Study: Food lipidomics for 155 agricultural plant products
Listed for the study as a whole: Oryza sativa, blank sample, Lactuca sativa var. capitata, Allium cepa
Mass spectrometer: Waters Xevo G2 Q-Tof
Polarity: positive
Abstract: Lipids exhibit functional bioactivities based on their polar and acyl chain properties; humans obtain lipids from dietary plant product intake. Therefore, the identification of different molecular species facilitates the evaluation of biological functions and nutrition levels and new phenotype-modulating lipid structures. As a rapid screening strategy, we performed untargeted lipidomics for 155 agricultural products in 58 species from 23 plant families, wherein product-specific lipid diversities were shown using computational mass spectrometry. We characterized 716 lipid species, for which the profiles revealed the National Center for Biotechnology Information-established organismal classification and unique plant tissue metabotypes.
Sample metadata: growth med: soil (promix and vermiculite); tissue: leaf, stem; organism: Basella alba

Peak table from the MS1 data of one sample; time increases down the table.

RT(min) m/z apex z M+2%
0.26 565.152 4.4e4 1 8
0.26 433.111 4.3e4 1 8
0.26 285.099 1.2e4 - -
0.26 603.109 6.6e3 1 -
0.27 247.143 1.1e4 1 -
0.27 291.047 7.4e3 - -
0.27 188.071 4.0e3 1 -
0.27 235.155 2.9e3 - -
0.30 275.073 2.3e3 - -
0.32 298.097 1.9e3 - -
0.34 202.123 5.9e3 - -
0.43 291.192 1.8e3 - -
0.53 269.199 2.0e3 - -
0.63 225.196 5.5e3 1 -
0.64 269.200 8.2e3 1 -
0.66 268.194 2.4e3 - -
0.77 218.151 1.9e3 - -
0.78 218.154 2.4e3 - -
0.80 267.185 1.5e4 - -
0.80 268.191 7.1e3 - -
0.86 227.064 2.2e3 - -
0.91 293.211 2.4e3 - -
0.94 227.164 2.6e3 - -
0.95 453.323 3.4e3 - -
1.02 452.320 1.4e4 - -
1.30 279.159 4.8e3 - -
1.30 205.086 2.7e3 1 -
1.31 149.024 1.2e4 1 1
1.32 316.284 5.6e3 1 -
1.35 826.495 1.9e3 1 20
1.36 518.323 3.1e3 - -
1.52 916.487 2.5e3 1 -
1.53 318.300 5.3e3 1 -
1.53 409.273 5.0e3 - -
1.53 532.348 1.7e3 1 -
1.62 520.338 1.4e4 - -
1.67 478.293 3.6e3 1 -
1.70 342.299 2.0e3 1 -
1.73 521.341 4.3e3 - -
1.74 409.272 2.2e3 1 -
1.79 618.427 2.3e3 - -
1.81 274.160 2.6e3 - -
1.82 747.425 3.9e3 1 16
1.83 545.350 4.3e3 - -
1.84 504.322 1.6e4 1 6
1.84 742.469 1.0e4 1 9
1.84 487.294 6.4e3 1 -
1.84 545.357 4.9e3 - -
1.84 546.365 4.8e3 - -
1.84 532.356 2.8e3 1 -
1.85 228.233 5.5e3 - -
1.85 518.341 2.5e3 1 -
1.88 745.410 8.4e3 1 -
1.89 740.455 2.9e4 1 -
1.89 758.466 3.4e3 1 -
1.89 782.492 1.9e3 1 -
1.90 561.376 2.1e3 1 -
1.90 754.467 1.9e3 1 -
1.93 496.339 2.0e4 1 -
1.93 774.491 2.7e3 - -
1.96 454.292 6.5e3 1 -
1.96 523.359 4.2e3 - -
1.99 988.808 2.4e3 - -
1.99 1033.326 2.1e3 2 -
1.99 989.064 1.8e3 - -
2.00 393.278 3.0e3 1 -
2.00 992.313 2.9e3 1 -
2.00 992.062 2.0e3 2 -
2.00 1033.073 1.8e3 2 -
2.01 376.271 2.0e3 - -
2.02 375.266 4.6e3 - -
2.02 274.159 2.6e3 1 -
2.04 522.354 1.8e4 1 -
2.06 619.432 1.0e4 1 11
2.06 686.447 8.5e3 1 -
2.06 618.428 8.4e3 - -
2.06 480.308 2.4e3 - -
2.08 687.446 2.7e3 - -
2.09 691.403 2.6e3 - -
2.09 999.064 1.9e3 1 -
2.10 888.542 2.6e3 - -
2.10 998.814 1.9e3 1 -
2.10 888.529 2.4e3 1 16
2.11 744.484 1.8e3 1 -
2.11 259.206 1.8e3 - -
2.11 789.517 2.2e3 1 -
2.12 285.221 3.1e3 - -
2.12 743.475 1.8e3 - -
2.13 1029.326 6.2e3 1 -
2.13 1029.828 3.5e3 - -
2.13 1029.075 5.3e3 2 -
2.13 1371.773 1.9e3 1 -
2.14 1028.823 2.6e3 - -
2.14 1372.098 1.7e3 1 -
2.15 742.472 4.2e3 - -
2.16 788.513 4.6e3 - -
2.17 856.540 6.2e3 1 18
2.17 840.547 5.5e3 1 16
2.17 838.531 2.5e3 1 -
2.18 566.380 1.8e5 1 7
